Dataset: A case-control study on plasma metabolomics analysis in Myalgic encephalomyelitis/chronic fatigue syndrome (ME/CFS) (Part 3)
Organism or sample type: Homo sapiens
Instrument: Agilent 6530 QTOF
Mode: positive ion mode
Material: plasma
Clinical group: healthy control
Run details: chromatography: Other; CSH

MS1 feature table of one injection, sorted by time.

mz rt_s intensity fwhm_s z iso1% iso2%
983.880 647 4.9e3 14 - - -
165.111 647 3.6e3 3 - - -
548.932 647 3.3e3 8 - - -
592.960 647 3.3e3 9 - - -
252.227 647 2.8e3 5 - - -
281.265 647 2.7e3 7 - - -
198.862 648 2.5e3 15 - - -
954.836 648 1.1e4 11 - - -
606.974 648 3.4e3 24 - - -
368.270 648 3.3e3 6 - - -
303.307 649 5.4e3 158 - - -
551.935 649 3.3e3 9 - - -
523.886 649 3.2e3 4 - - -
915.825 649 6.6e3 3 1 49 -
969.833 649 2.5e3 5 - - -
1688.518 650 4.9e3 6 - - -
979.850 650 4.6e3 13 1 67 -
829.737 650 4.2e3 7 1 69 -
978.854 650 3.9e3 8 - - -
999.684 650 3.8e3 6 1 59 -
1690.521 650 3.5e3 6 - - -
1550.441 650 2.5e3 3 1 111 -
1553.442 650 2.4e3 3 - - -
871.730 650 5.9e3 6 - - -
913.714 650 4.0e3 7 - - -
892.837 651 1.2e4 7 - - -
1498.431 651 9.3e3 5 1 143 -
577.525 651 4.3e3 6 - - -
997.687 651 4.2e3 7 - - -
1055.642 651 3.5e3 8 1 59 104
239.154 651 3.1e3 3 - - -
165.116 651 3.8e3 3 - - -
603.543 651 2.9e3 4 - - -
886.852 651 2.4e3 4 - - -
999.696 652 3.7e3 4 - - -
159.029 652 3.0e3 21 - - -
465.379 652 2.6e3 7 - - -
206.090 652 7.6e3 10 - - -
896.862 652 5.9e3 7 - - -
258.102 652 4.5e3 6 - - -
230.140 652 4.0e3 34 - - -
913.883 652 3.5e3 7 - - -
859.786 652 2.8e3 7 - - -
858.769 652 2.7e3 8 - - -
300.146 653 9.1e3 5 - - -
738.722 653 4.0e3 3 - - -
246.241 653 2.8e3 10 - - -
884.779 653 1.2e4 7 1 26 -
893.842 653 7.2e3 6 - - -
194.118 653 5.6e3 12 - - -
765.593 653 3.8e3 2 - - -
912.884 653 3.3e3 3 - - -
205.188 653 2.9e3 15 - - -
383.332 653 2.8e3 8 - - -
219.208 653 2.7e3 9 - - -
548.937 653 2.6e3 8 - - -
954.844 654 1.0e4 8 1 76 53
989.925 654 4.9e3 8 - - -
350.254 654 4.1e3 5 - - -
943.851 654 9.9e3 5 - - -
663.461 654 7.0e3 7 1 48 -
965.742 654 6.8e3 8 1 69 72
923.754 654 6.8e3 6 1 71 43
242.122 654 6.7e3 8 - - -
300.287 654 5.6e3 68 - - -
228.107 654 5.3e3 11 - - -
643.627 654 4.9e3 6 - - -
651.613 654 4.8e3 7 - - -
281.167 654 3.7e3 4 - - -
386.378 655 3.4e3 5 - - -
243.208 655 3.3e3 3 - - -
1057.638 655 3.2e3 2 1 58 -
178.121 655 2.8e3 11 - - -
856.744 656 1.0e4 2 - - -
642.622 656 7.9e3 7 - - -
695.647 656 4.8e3 4 1 61 -
390.284 656 3.7e3 22 - - -
414.268 656 2.6e3 5 - - -
1023.696 656 2.4e3 2 - - -
1272.159 656 1.0e4 4 1 100 47
464.376 656 6.3e3 15 - - -
694.648 656 4.7e3 3 - - -
689.565 656 2.9e3 5 - - -
302.149 656 2.7e3 5 - - -
195.121 657 4.0e3 6 - - -
711.686 657 2.7e3 3 - - -
738.712 657 6.6e3 8 1 73 24
352.249 657 6.3e3 32 - - -
724.695 657 3.4e3 6 1 65 -
480.394 658 8.8e3 9 - - -
710.683 658 3.6e3 5 - - -
283.262 658 3.1e3 30 - - -
901.807 658 2.4e3 4 - - -
998.911 658 1.2e4 10 1 80 -
381.285 658 4.0e3 6 - - -
236.165 658 3.9e3 5 - - -
985.899 658 2.7e3 7 - - -
778.592 658 2.6e3 11 - - -
752.726 659 7.7e3 5 1 56 26
1013.931 659 4.8e3 7 1 63 -
302.145 659 3.9e3 29 - - -
712.693 659 3.4e3 5 - - -
138.128 660 4.4e3 5 - - -
970.868 660 2.7e3 8 - - -
167.152 660 2.5e3 19 - - -
1012.924 660 6.3e3 7 - - -
862.784 660 4.6e3 7 1 67 -
1001.955 660 2.5e3 3 - - -
254.242 661 3.6e3 10 - - -
909.851 661 2.8e3 6 - - -
254.825 661 2.6e3 5 - - -
952.914 662 4.9e3 5 - - -
839.783 662 3.1e3 10 - - -
752.560 662 2.9e3 8 - - -
607.975 662 2.9e3 2 - - -
255.235 662 7.8e3 19 - - -
938.903 662 7.2e3 6 - - -
956.912 662 5.9e3 6 - - -
838.784 662 5.9e3 10 1 72 -
893.819 662 5.7e3 8 - - -
390.288 662 2.9e3 4 - - -
269.248 662 2.7e3 7 - - -
895.781 662 8.2e3 6 - - -
199.172 662 3.9e3 9 - - -
914.874 662 2.7e3 6 - - -
924.881 662 2.5e3 4 - - -
352.248 663 5.4e3 8 - - -
195.125 663 4.0e3 5 - - -
910.862 663 3.7e3 6 - - -
1024.925 663 2.8e3 9 - - -
153.138 664 5.5e3 27 - - -
228.104 664 4.6e3 6 - - -
916.831 665 8.9e3 8 - - -
381.283 665 3.8e3 12 - - -
976.918 665 5.8e3 10 - - -
1573.421 665 5.4e3 5 1 107 -
1572.424 665 3.5e3 5 1 149 -
560.949 665 2.4e3 17 - - -
200.077 666 2.4e3 7 - - -
435.320 666 4.9e3 46 - - -
302.148 666 3.1e3 10 - - -
252.226 667 4.4e3 13 - - -
726.710 667 3.3e3 7 1 69 -
740.726 667 3.0e3 6 1 54 -
165.114 667 2.8e3 15 - - -
436.330 667 2.7e3 8 - - -
198.861 667 2.6e3 30 - - -
122.059 668 1.1e4 10 - - -
256.820 668 4.1e3 21 - - -
283.260 668 3.3e3 10 - - -
140.903 668 2.4e3 26 - - -
352.106 668 3.0e3 7 - - -
924.004 668 2.6e3 7 - - -
748.040 668 2.6e3 44 - - -
750.710 668 2.4e3 9 - - -
187.060 669 6.9e3 45 - - -
136.068 669 3.1e3 10 - - -
167.152 669 3.0e3 16 - - -
300.150 669 4.5e3 7 - - -
138.126 670 5.3e3 31 - - -
150.028 670 3.4e3 7 - - -
250.986 670 2.6e3 9 - - -
338.091 670 4.4e3 15 - - -
954.851 670 3.7e3 5 - - -
242.225 672 5.8e3 23 - - -
390.285 672 3.6e3 12 - - -
300.145 672 4.8e3 3 - - -
894.842 672 3.7e3 14 1 85 -
924.884 673 6.6e3 6 - - -
899.749 673 3.3e3 6 - - -
134.099 673 2.7e3 8 - - -
195.122 673 3.7e3 29 - - -
957.862 674 4.7e3 8 1 79 -
228.106 674 4.7e3 12 - - -
900.760 674 3.2e3 6 1 42 -
548.927 674 3.0e3 23 - - -
925.767 674 5.5e3 6 1 69 -
857.756 674 4.5e3 6 1 57 -
194.118 674 3.8e3 19 - - -
945.855 674 3.2e3 6 - - -
520.885 674 2.9e3 33 - - -
941.741 674 2.8e3 4 - - -
1014.940 675 7.4e3 8 1 66 -
967.744 675 3.4e3 7 - - -
972.887 675 2.9e3 6 1 89 -
978.921 675 2.6e3 10 - - -
196.864 675 3.0e3 7 - - -
165.110 675 2.8e3 4 - - -
987.907 675 2.6e3 8 - - -
977.919 677 1.0e4 7 - - -
300.147 677 4.8e3 4 - - -
956.864 677 3.9e3 7 - - -
952.894 677 2.4e3 2 - - -
1647.443 679 4.2e3 4 1 117 110
122.060 680 1.1e4 4 - - -
267.255 680 7.1e3 44 - - -
302.145 680 3.9e3 20 - - -
368.336 680 1.0e4 5 - - -
242.120 680 3.8e3 20 - - -
727.646 681 5.6e3 7 - - -
